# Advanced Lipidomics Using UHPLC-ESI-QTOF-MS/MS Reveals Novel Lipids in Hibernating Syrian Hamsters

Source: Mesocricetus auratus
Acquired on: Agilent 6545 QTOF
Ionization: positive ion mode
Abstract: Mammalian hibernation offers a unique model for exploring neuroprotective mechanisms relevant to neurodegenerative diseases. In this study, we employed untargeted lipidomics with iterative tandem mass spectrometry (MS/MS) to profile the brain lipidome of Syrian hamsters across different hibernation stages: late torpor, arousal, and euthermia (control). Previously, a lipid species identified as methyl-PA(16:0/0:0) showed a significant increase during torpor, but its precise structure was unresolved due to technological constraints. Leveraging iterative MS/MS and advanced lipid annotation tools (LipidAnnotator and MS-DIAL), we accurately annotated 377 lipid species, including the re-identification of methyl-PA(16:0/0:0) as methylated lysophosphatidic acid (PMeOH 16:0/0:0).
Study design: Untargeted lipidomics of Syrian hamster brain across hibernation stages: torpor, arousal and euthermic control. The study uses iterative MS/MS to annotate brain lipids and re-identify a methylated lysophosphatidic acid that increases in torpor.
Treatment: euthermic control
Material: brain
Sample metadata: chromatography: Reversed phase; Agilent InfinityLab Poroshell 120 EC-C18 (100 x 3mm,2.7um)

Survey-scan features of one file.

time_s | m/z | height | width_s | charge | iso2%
760 | 814.676 | 1.0e3 | 10 | 1 | -
760 | 1142.365 | 8.4e2 | 4 | - | -
760 | 882.781 | 7.4e2 | 20 | - | -
760 | 621.520 | 6.7e2 | 10 | - | -
760 | 950.902 | 5.7e2 | 7 | - | -
761 | 683.629 | 1.8e3 | 7 | - | -
761 | 739.657 | 1.0e3 | 25 | 1 | -
761 | 453.429 | 8.9e2 | 5 | - | -
761 | 698.630 | 7.8e2 | 15 | - | -
761 | 625.599 | 7.2e2 | 5 | - | -
762 | 1039.813 | 1.5e3 | 9 | 1 | -
762 | 699.658 | 1.3e3 | 5 | - | -
762 | 658.634 | 1.1e3 | 7 | - | -
762 | 642.600 | 9.7e2 | 14 | - | -
762 | 663.533 | 7.5e2 | 8 | - | -
762 | 154.142 | 7.1e2 | 29 | - | -
762 | 790.586 | 7.0e2 | 13 | - | -
762 | 999.783 | 6.8e2 | 9 | - | -
762 | 944.752 | 6.5e2 | 4 | - | -
762 | 300.289 | 5.3e2 | 10 | - | -
763 | 791.688 | 7.2e2 | 7 | - | -
763 | 477.312 | 7.1e2 | 24 | - | -
763 | 498.400 | 5.2e2 | 13 | - | -
764 | 444.310 | 6.7e2 | 18 | - | -
764 | 354.996 | 6.4e2 | 7 | - | -
764 | 273.184 | 5.9e2 | 11 | - | -
764 | 496.984 | 5.9e2 | 11 | - | -
764 | 165.137 | 5.4e2 | 13 | - | -
765 | 869.720 | 3.1e3 | 16 | 1 | 25
765 | 212.201 | 7.8e2 | 24 | - | -
765 | 649.659 | 7.2e2 | 28 | - | -
765 | 828.694 | 6.5e2 | 17 | - | -
765 | 162.112 | 5.9e2 | 6 | - | -
765 | 192.138 | 5.5e2 | 12 | - | -
766 | 817.610 | 3.9e3 | 5 | 1 | -
766 | 879.776 | 3.6e3 | 25 | 1 | 44
766 | 1013.797 | 2.8e3 | 11 | 1 | -
766 | 833.585 | 1.6e3 | 4 | - | -
766 | 409.004 | 5.4e2 | 14 | - | -
766 | 689.522 | 5.1e2 | 11 | - | -
767 | 1258.412 | 1.8e3 | 5 | 1 | 69
767 | 1257.411 | 1.3e3 | 5 | - | -
767 | 221.117 | 7.4e2 | 5 | - | -
767 | 521.337 | 5.7e2 | 9 | - | -
767 | 663.636 | 5.5e2 | 7 | - | -
768 | 603.534 | 1.6e3 | 7 | 1 | -
768 | 1430.007 | 1.0e3 | 4 | - | -
768 | 1452.993 | 1.0e3 | 4 | - | -
768 | 955.806 | 8.8e2 | 12 | 1 | -
768 | 762.694 | 7.7e2 | 6 | - | -
768 | 959.836 | 7.6e2 | 13 | - | -
768 | 740.717 | 7.4e2 | 14 | - | -
768 | 457.411 | 5.6e2 | 10 | - | -
768 | 1005.954 | 5.3e2 | 8 | - | -
769 | 768.754 | 1.1e3 | 9 | - | -
769 | 1478.003 | 9.1e2 | 4 | - | -
769 | 1078.819 | 8.7e2 | 7 | - | -
769 | 1456.023 | 8.5e2 | 4 | - | -
769 | 608.606 | 8.2e2 | 19 | - | -
769 | 601.519 | 8.2e2 | 4 | - | -
769 | 817.701 | 6.1e2 | 12 | - | -
770 | 753.671 | 3.8e3 | 10 | 1 | -
770 | 712.645 | 2.1e3 | 8 | 1 | -
770 | 736.727 | 1.3e3 | 16 | - | -
770 | 892.717 | 1.2e3 | 4 | - | -
770 | 479.405 | 1.1e3 | 352 | - | -
770 | 717.597 | 8.1e2 | 4 | - | -
771 | 1350.369 | 3.4e3 | 5 | - | -
771 | 789.620 | 8.2e2 | 11 | - | -
771 | 733.568 | 7.7e2 | 9 | - | -
771 | 699.658 | 7.4e2 | 11 | - | -
771 | 689.020 | 5.7e2 | 17 | - | -
772 | 861.675 | 2.8e3 | 5 | 1 | -
772 | 779.688 | 1.5e3 | 10 | 1 | -
772 | 385.179 | 1.2e3 | 347 | - | -
772 | 298.346 | 7.8e2 | 17 | - | -
772 | 738.661 | 6.8e2 | 6 | - | -
772 | 949.891 | 6.7e2 | 26 | - | -
772 | 177.014 | 6.2e2 | 5 | - | -
772 | 742.993 | 5.2e2 | 15 | - | -
773 | 893.792 | 2.0e3 | 24 | - | -
773 | 655.634 | 1.3e3 | 6 | - | -
773 | 909.750 | 9.0e2 | 12 | 1 | -
773 | 895.797 | 8.5e2 | 22 | - | -
773 | 381.340 | 5.9e2 | 30 | - | -
774 | 946.771 | 1.1e3 | 8 | 1 | -
774 | 961.780 | 1.0e3 | 8 | 1 | -
774 | 309.227 | 8.9e2 | 30 | - | -
774 | 863.638 | 6.8e2 | 9 | - | -
774 | 788.613 | 6.6e2 | 9 | - | -
775 | 666.658 | 3.1e3 | 24 | - | -
775 | 805.702 | 2.4e3 | 8 | 1 | -
775 | 842.708 | 1.5e3 | 12 | 1 | -
775 | 1331.430 | 1.2e3 | 4 | 1 | -
775 | 764.677 | 1.1e3 | 14 | 1 | -
775 | 847.662 | 1.0e3 | 14 | 1 | -
775 | 957.823 | 8.9e2 | 13 | - | -
775 | 132.139 | 8.3e2 | 9 | - | -
775 | 393.008 | 8.1e2 | 32 | - | -
775 | 262.981 | 7.3e2 | 36 | - | -
